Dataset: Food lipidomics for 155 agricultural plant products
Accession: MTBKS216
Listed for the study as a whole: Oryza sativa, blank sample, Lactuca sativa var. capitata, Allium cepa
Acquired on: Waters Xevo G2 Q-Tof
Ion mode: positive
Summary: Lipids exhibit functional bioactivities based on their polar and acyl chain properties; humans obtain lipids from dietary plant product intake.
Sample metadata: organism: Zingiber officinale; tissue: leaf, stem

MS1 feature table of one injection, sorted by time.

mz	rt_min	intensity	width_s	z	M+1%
980.3003	7.30	6.2e2	5	-	-
752.6826	7.30	5.6e2	4	-	-
710.6439	7.30	4.5e2	5	-	-
223.2432	7.30	3.5e2	5	-	-
749.6854	7.31	1.3e3	4	1	50
153.1656	7.31	9.2e2	5	-	-
1344.1980	7.31	8.3e2	3	-	-
179.1797	7.31	7.7e2	5	-	-
716.5086	7.31	7.7e2	5	-	-
296.3319	7.31	7.5e2	5	-	-
165.1637	7.31	7.2e2	4	-	-
559.6180	7.31	7.2e2	3	-	-
622.6596	7.31	6.4e2	4	-	-
181.1968	7.31	6.0e2	4	-	-
122.0465	7.31	5.9e2	5	-	-
1345.2199	7.31	5.7e2	3	-	-
291.3057	7.31	5.3e2	7	-	-
151.1501	7.31	4.3e2	5	-	-
841.7156	7.31	4.1e2	5	-	-
764.6679	7.31	3.5e2	7	-	-
894.5487	7.31	3.2e2	8	-	-
361.3864	7.33	1.1e3	4	-	-
1339.2017	7.33	8.9e2	6	-	-
724.6805	7.33	6.5e2	7	-	-
1024.8266	7.33	3.5e2	5	-	-
688.5016	7.33	3.4e2	15	-	-
784.5916	7.33	3.3e2	5	-	-
125.1307	7.34	1.4e3	5	-	-
829.6931	7.34	5.9e2	4	-	-
464.5239	7.34	5.5e2	6	-	-
652.4194	7.34	5.0e2	5	-	-
199.1676	7.34	4.2e2	6	-	-
758.7019	7.34	3.5e2	5	-	-
190.9585	7.35	6.5e2	28	-	-
653.4223	7.35	5.0e2	4	-	-
874.6072	7.37	1.0e3	4	-	-
799.7523	7.37	5.1e2	8	-	-
1132.8797	7.37	5.0e2	6	-	-
657.5941	7.39	1.6e3	5	-	-
658.5993	7.39	1.4e3	4	-	-
893.5477	7.39	6.9e2	4	-	-
465.5024	7.39	6.9e2	6	1	38
644.6027	7.39	5.2e2	3	-	-
921.3144	7.39	4.7e2	9	-	-
695.4388	7.39	4.2e2	5	-	-
183.1492	7.39	4.0e2	10	-	-
630.5733	7.39	3.6e2	5	-	-
766.6876	7.40	6.2e2	10	-	-
659.6118	7.40	4.4e2	6	-	-
922.3075	7.42	4.8e2	4	-	-
601.5196	7.42	4.2e2	6	-	-
912.7587	7.44	6.3e2	8	1	52
828.7885	7.44	4.7e2	6	-	-
766.7185	7.45	1.5e3	8	-	-
812.7460	7.45	6.1e2	7	-	-
899.7197	7.45	5.8e2	8	-	-
301.2184	7.45	5.4e2	11	-	-
129.1019	7.45	4.9e2	5	-	-
898.6963	7.45	4.2e2	8	-	-
1043.8046	7.45	4.2e2	5	-	-
163.1484	7.45	3.7e2	5	-	-
191.1795	7.45	3.6e2	10	-	-
826.7768	7.47	1.6e3	8	-	-
825.7537	7.47	7.7e2	5	-	-
921.7686	7.47	5.8e2	8	-	-
798.7347	7.47	4.7e2	11	-	-
872.5916	7.49	7.4e2	13	-	-
125.1087	7.49	5.3e2	17	-	-
740.6785	7.49	3.8e2	16	-	-
548.5467	7.51	6.9e2	5	-	-
855.7078	7.51	5.8e2	6	-	-
869.7831	7.51	3.8e2	9	-	-
151.1256	7.51	3.7e2	9	-	-
177.1675	7.51	3.4e2	8	-	-
1146.9116	7.53	8.8e2	4	-	-
188.9610	7.53	8.3e2	15	-	-
663.6546	7.53	8.1e2	5	-	-
883.7832	7.53	6.5e2	5	-	-
843.7426	7.53	5.2e2	5	-	-
907.8052	7.53	3.8e2	3	-	-
906.7888	7.54	8.1e2	5	-	-
171.1497	7.54	7.8e2	7	-	-
704.6322	7.54	6.7e2	9	-	-
1064.8682	7.55	7.7e2	9	1	70
1110.9140	7.55	7.2e2	4	-	-
680.6851	7.55	3.8e2	4	-	-
1160.9315	7.55	3.4e2	3	-	-
783.5854	7.55	3.3e2	6	-	-
149.0246	7.56	8.2e2	26	-	-
1147.8978	7.56	6.4e2	5	-	-
854.7388	7.56	5.8e2	3	-	-
1110.8989	7.56	5.1e2	5	-	-
745.5877	7.56	4.0e2	4	-	-
1158.8769	7.56	3.4e2	4	-	-
539.4531	7.57	6.4e2	6	-	-
766.6751	7.58	8.1e2	5	-	-
755.7074	7.58	7.8e2	6	-	-
139.1220	7.58	7.1e2	6	-	-
870.6926	7.58	4.7e2	6	-	-
1135.9017	7.58	4.2e2	6	-	-
1009.8357	7.58	4.0e2	2	-	-
716.5204	7.59	5.0e2	5	-	-
766.6896	7.60	9.0e2	5	1	50
613.5510	7.60	8.5e2	5	-	-
756.6957	7.60	5.6e2	8	-	-
893.5611	7.60	4.6e2	7	-	-
128.1079	7.60	4.5e2	8	-	-
301.2148	7.60	4.1e2	13	-	-
207.1595	7.60	3.5e2	8	-	-
631.5846	7.61	1.6e3	4	-	-
686.6391	7.61	5.6e2	5	-	-
772.7104	7.61	4.7e2	3	-	-
926.7506	7.61	4.6e2	6	-	-
796.7331	7.62	1.1e3	4	-	-
758.5668	7.62	1.0e3	21	-	-
409.3815	7.62	6.5e2	3	-	-
613.5730	7.62	6.0e2	5	-	-
881.7265	7.62	4.5e2	8	-	-
199.1703	7.62	3.5e2	3	-	-
1181.7796	7.62	3.5e2	4	-	-
765.6386	7.63	7.8e2	8	-	-
764.6422	7.63	7.3e2	7	-	-
715.5082	7.63	6.0e2	18	-	-
695.4573	7.63	4.8e2	12	-	-
445.3831	7.63	4.0e2	16	-	-
792.7091	7.64	7.8e2	7	-	-
782.5668	7.64	7.0e2	12	-	-
203.1794	7.64	4.7e2	9	-	-
766.7131	7.64	4.7e2	4	-	-
747.5998	7.64	4.2e2	5	-	-
183.1447	7.64	3.7e2	7	-	-
823.7547	7.65	7.6e2	5	-	-
783.5868	7.65	5.9e2	4	-	-
190.9545	7.65	4.7e2	6	-	-
810.7487	7.65	4.6e2	4	-	-
409.3628	7.65	4.0e2	4	-	-
553.4334	7.66	9.6e2	7	-	-
691.5094	7.66	7.0e2	26	-	-
409.3754	7.66	5.2e2	9	-	-
872.7458	7.66	4.4e2	7	-	-
793.6997	7.66	4.0e2	8	-	-
1009.8395	7.66	3.6e2	3	-	-
1056.2978	7.68	9.7e2	6	-	-
1055.2960	7.68	8.8e2	5	-	-
722.7431	7.68	7.1e2	6	-	-
765.6896	7.68	5.8e2	6	-	-
872.6352	7.68	5.0e2	7	-	-
554.4468	7.68	4.6e2	7	-	-
984.8309	7.68	4.5e2	4	-	-
551.4252	7.68	3.3e2	9	1	58
966.7997	7.70	9.4e2	4	-	-
170.1260	7.70	6.7e2	6	-	-
171.1517	7.70	6.5e2	9	-	-
1136.9318	7.70	6.0e2	5	-	-
183.1504	7.70	4.1e2	11	-	-
1122.9326	7.71	1.2e3	7	-	-
1024.8659	7.71	1.0e3	5	-	-
872.5804	7.71	9.5e2	6	-	-
924.8031	7.71	7.5e2	5	-	-
758.5607	7.71	7.3e2	10	-	-
1054.3114	7.71	7.0e2	7	-	-
942.8097	7.71	4.8e2	3	-	-
911.7556	7.71	4.6e2	6	-	-
968.7813	7.71	3.8e2	8	-	-
964.7999	7.73	1.1e3	6	-	-
1011.8454	7.73	1.0e3	5	-	-
758.5761	7.73	9.3e2	15	1	64
149.0203	7.73	6.7e2	9	-	-
830.7342	7.73	5.0e2	8	-	-
895.6464	7.73	3.2e2	5	-	-
780.7067	7.74	4.7e2	6	-	-
536.3581	7.74	3.8e2	6	-	-
781.7227	7.74	3.7e2	6	-	-
930.8091	7.76	1.5e3	7	1	52
908.7645	7.76	1.0e3	9	-	-
188.9559	7.76	7.1e2	7	-	-
784.5710	7.76	5.0e2	4	-	-
900.7521	7.76	4.7e2	6	-	-
884.7782	7.76	3.6e2	3	-	-
782.5845	7.76	3.5e2	8	-	-
183.1476	7.78	7.1e2	10	-	-
996.8238	7.78	3.5e2	14	1	77
950.7627	7.80	1.1e3	8	-	-
885.6696	7.80	7.7e2	3	-	-
149.9307	7.80	7.2e2	21	-	-
872.5537	7.80	4.5e2	6	-	-
1052.8493	7.80	3.7e2	6	-	-
217.1970	7.82	4.9e2	6	-	-
926.7771	7.82	4.3e2	7	-	-
151.0727	7.83	1.0e3	6	-	-
885.7657	7.83	7.6e2	8	-	-
177.1633	7.83	7.1e2	10	-	-
427.3722	7.83	5.1e2	11	-	-
151.1221	7.83	5.1e2	5	-	-
538.4604	7.83	4.8e2	7	-	-
188.9597	7.83	4.3e2	8	-	-
716.5243	7.83	4.2e2	10	-	-
576.4957	7.83	3.6e2	11	-	-
391.2869	7.87	1.3e3	12	1	25
787.5790	7.87	1.2e3	10	-	-
575.4999	7.87	5.9e2	16	-	-
493.5378	7.87	5.0e2	5	-	-
872.5719	7.87	4.9e2	17	-	-
599.5008	7.87	4.7e2	10	-	-
191.1794	7.87	4.5e2	12	-	-
942.8191	7.87	4.5e2	6	-	-
718.5365	7.87	3.5e2	16	-	-
673.4809	7.87	3.5e2	11	-	-
1066.8964	7.87	3.2e2	9	-	-
690.4881	7.89	5.9e2	11	-	-
170.1335	7.89	5.6e2	13	-	-
806.7188	7.89	4.6e2	7	-	-
1037.8788	7.90	5.9e2	9	-	-
873.7793	7.92	1.3e3	9	1	42
941.7781	7.92	6.5e2	11	-	-
171.1442	7.92	5.5e2	12	-	-
875.7072	7.93	1.1e3	7	1	46
1141.8871	7.93	1.0e3	7	-	-
794.7586	7.93	4.2e2	7	-	-
891.6710	7.93	4.1e2	6	-	-
949.7816	7.93	3.4e2	6	-	-
575.5146	7.93	3.4e2	9	-	-
1162.9474	7.96	1.3e3	8	-	-
690.5115	7.96	1.0e3	10	1	49
188.9549	7.96	7.4e2	8	-	-
987.8409	7.96	5.6e2	7	-	-
410.3825	7.96	4.8e2	8	-	-
1001.8510	7.96	3.2e2	11	-	-
968.8241	7.98	9.1e2	5	-	-
397.3784	7.98	8.8e2	8	-	-
952.7843	7.98	8.7e2	7	-	-
688.4857	7.98	4.9e2	8	-	-
575.5695	8.00	1.1e3	3	-	-
917.7044	8.00	1.0e3	7	1	50
970.8306	8.00	5.3e2	8	-	-
953.8122	8.00	5.3e2	7	-	-
955.8110	8.00	3.5e2	9	-	-
950.7780	8.00	3.1e2	5	-	-
829.7090	8.02	1.2e3	12	1	74
190.9544	8.02	5.5e2	8	-	-
949.7945	8.02	5.3e2	6	-	-
1014.8774	8.02	4.2e2	6	-	-
151.1209	8.02	3.5e2	11	-	-
785.7448	8.02	3.2e2	4	-	-
783.7200	8.03	1.7e3	6	1	44
1130.3104	8.04	6.4e2	5	-	-
852.6595	8.04	5.7e2	11	-	-
189.1644	8.04	4.2e2	5	-	-
800.7514	8.04	4.1e2	5	-	-
830.6953	8.04	3.7e2	7	-	-
879.8057	8.04	3.7e2	4	-	-
1131.3276	8.06	8.4e2	4	-	-
795.7294	8.06	6.3e2	13	1	65
149.1302	8.06	4.8e2	7	-	-
922.8092	8.07	1.1e3	3	-	-
169.1342	8.07	1.0e3	7	-	-
835.7614	8.07	9.9e2	6	-	-
857.7497	8.07	9.9e2	6	-	-
923.7902	8.07	5.2e2	6	-	-
191.1801	8.07	4.4e2	6	-	-
660.6210	8.07	3.9e2	5	-	-
114.0909	8.07	3.2e2	15	-	-
301.2137	8.07	3.1e2	3	-	-
880.8238	8.08	1.7e3	5	1	65
866.8150	8.08	1.3e3	5	1	68
391.2827	8.08	9.9e2	6	-	-
699.6399	8.08	5.9e2	7	-	-
945.7039	8.08	5.0e2	8	-	-
259.2404	8.08	3.8e2	8	-	-
691.5195	8.09	4.2e2	7	-	-
759.5754	8.09	3.8e2	4	-	-
884.7733	8.11	1.6e3	6	-	-
782.7161	8.11	1.6e3	12	-	-
690.5008	8.11	1.1e3	7	1	58
873.7262	8.11	8.4e2	6	-	-
872.5611	8.11	5.5e2	4	-	-
909.8380	8.11	4.3e2	6	-	-
896.8387	8.11	3.6e2	4	-	-
895.5542	8.11	3.5e2	13	-	-
1150.9316	8.12	1.0e3	4	1	54
824.7543	8.12	6.1e2	6	-	-
888.8038	8.12	5.6e2	3	-	-
715.5109	8.12	4.8e2	4	-	-
834.7604	8.13	6.7e2	3	-	-
575.4878	8.13	5.4e2	3	-	-
1070.3567	8.13	5.3e2	4	-	-
782.5646	8.13	5.2e2	4	-	-
795.7084	8.13	4.3e2	5	-	-
849.7676	8.13	4.2e2	3	-	-
170.1227	8.14	8.5e2	4	-	-
794.7150	8.14	6.4e2	3	-	-
139.1256	8.14	3.7e2	5	-	-
712.4878	8.14	3.6e2	22	-	-
937.8154	8.15	6.0e2	4	-	-
954.7700	8.15	5.9e2	3	-	-
848.7459	8.15	5.6e2	2	-	-
183.1477	8.15	4.5e2	13	-	-
1068.3546	8.15	4.2e2	3	1	83
1069.3330	8.15	3.8e2	3	-	-
808.7374	8.15	1.3e3	10	1	66
391.2785	8.15	9.8e2	3	-	-
1139.9443	8.15	6.7e2	5	-	-
171.1525	8.15	3.5e2	3	-	-
885.7725	8.16	9.8e2	7	-	-
796.7433	8.16	5.1e2	5	-	-
1139.9797	8.16	4.9e2	4	-	-
665.6158	8.16	4.2e2	3	-	-
409.3835	8.16	1.5e3	7	1	35
1138.9561	8.16	1.1e3	5	-	-
773.5148	8.16	9.1e2	7	-	-
190.9585	8.16	7.0e2	16	-	-
188.9571	8.16	6.9e2	17	-	-
958.8717	8.16	6.2e2	3	-	-
966.8286	8.16	5.4e2	4	-	-
338.3363	8.16	5.2e2	2	-	-
199.1670	8.16	3.9e2	7	-	-
824.7785	8.17	5.2e2	3	-	-
891.8222	8.17	4.6e2	5	1	77
880.8300	8.17	3.7e2	3	-	-
207.1589	8.17	3.4e2	4	-	-
1138.9406	8.17	1.4e3	5	-	-
169.1314	8.17	8.3e2	9	-	-
809.7289	8.17	5.6e2	8	-	-
889.8041	8.17	5.5e2	1	-	-
965.7619	8.17	3.8e2	4	-	-
851.7098	8.17	3.2e2	7	-	-
147.9293	8.18	6.7e2	13	-	-
888.8173	8.18	6.5e2	6	-	-
708.6609	8.19	5.5e2	6	-	-
962.8307	8.19	5.0e2	3	-	-
129.1027	8.19	4.9e2	10	-	-
967.8141	8.19	4.1e2	5	-	-
795.7345	8.19	3.8e2	3	-	-
888.7906	8.20	1.2e3	3	-	-
849.7721	8.20	4.1e2	6	-	-
575.5168	8.20	3.9e2	3	-	-
958.8376	8.21	1.3e3	5	-	-
1002.8651	8.21	7.8e2	6	-	-
827.7458	8.21	5.9e2	6	-	-
917.8176	8.21	4.4e2	7	-	-
697.4772	8.21	3.7e2	6	-	-
886.7763	8.22	1.1e3	4	-	-
834.7457	8.22	6.6e2	3	-	-
960.8183	8.22	5.7e2	6	-	-
716.5221	8.22	4.5e2	4	-	-
972.8238	8.22	3.9e2	8	-	-
974.8296	8.22	3.8e2	5	-	-
856.7555	8.22	3.6e2	5	-	-
1140.9547	8.22	3.5e2	4	-	-
928.7992	8.23	1.2e3	5	-	-
149.9309	8.23	8.2e2	17	-	-
167.0329	8.23	4.6e2	5	-	-
704.6257	8.23	4.3e2	6	-	-
928.8328	8.23	4.1e2	8	-	-
705.6353	8.23	3.6e2	8	-	-
893.6949	8.24	1.4e3	5	-	-
1164.9466	8.24	7.3e2	7	-	-
1003.8693	8.24	6.4e2	5	-	-
855.7613	8.24	3.9e2	6	-	-
147.9334	8.25	6.5e2	9	-	-
930.8196	8.25	4.8e2	9	-	-
920.7105	8.25	3.6e2	6	-	-
831.7507	8.25	3.3e2	6	-	-
901.7848	8.27	8.7e2	8	-	-
903.7478	8.27	7.7e2	5	1	66
1029.8833	8.27	4.6e2	5	-	-
956.8330	8.27	4.3e2	7	-	-
1164.9672	8.28	1.2e3	5	1	59
972.8071	8.28	3.8e2	6	-	-
690.5134	8.30	1.0e3	13	-	-
893.8249	8.30	7.2e2	5	-	-
968.8442	8.30	6.9e2	5	-	-
941.6554	8.30	5.2e2	8	-	-
929.8051	8.30	4.4e2	5	-	-
954.8226	8.30	4.1e2	4	-	-
891.8093	8.31	1.4e3	5	-	-
926.8316	8.31	1.3e3	4	1	44
833.7544	8.31	7.6e2	4	-	-
1014.8735	8.31	7.2e2	6	1	64
912.8141	8.31	5.1e2	6	-	-
864.7655	8.31	4.1e2	6	-	-
970.8378	8.31	3.8e2	4	1	61
898.6783	8.31	3.5e2	5	-	-
716.5241	8.31	3.3e2	5	-	-
156.1388	8.31	3.3e2	5	-	-
798.7356	8.32	7.6e2	5	-	-
1165.9357	8.32	6.8e2	3	-	-
835.7444	8.32	5.1e2	4	-	-
970.8503	8.32	4.3e2	7	-	-
834.7545	8.33	1.2e3	7	-	-
715.6820	8.33	6.3e2	5	-	-
881.6527	8.33	4.9e2	2	-	-
861.7653	8.33	4.2e2	3	1	42
878.8124	8.33	3.9e2	5	-	-
872.5901	8.34	5.1e2	3	-	-
837.7622	8.34	4.3e2	2	-	-
125.1054	8.34	4.0e2	6	-	-
940.6687	8.34	3.8e2	5	-	-
673.4894	8.34	3.2e2	7	-	-
674.6252	8.34	1.1e3	1	-	-
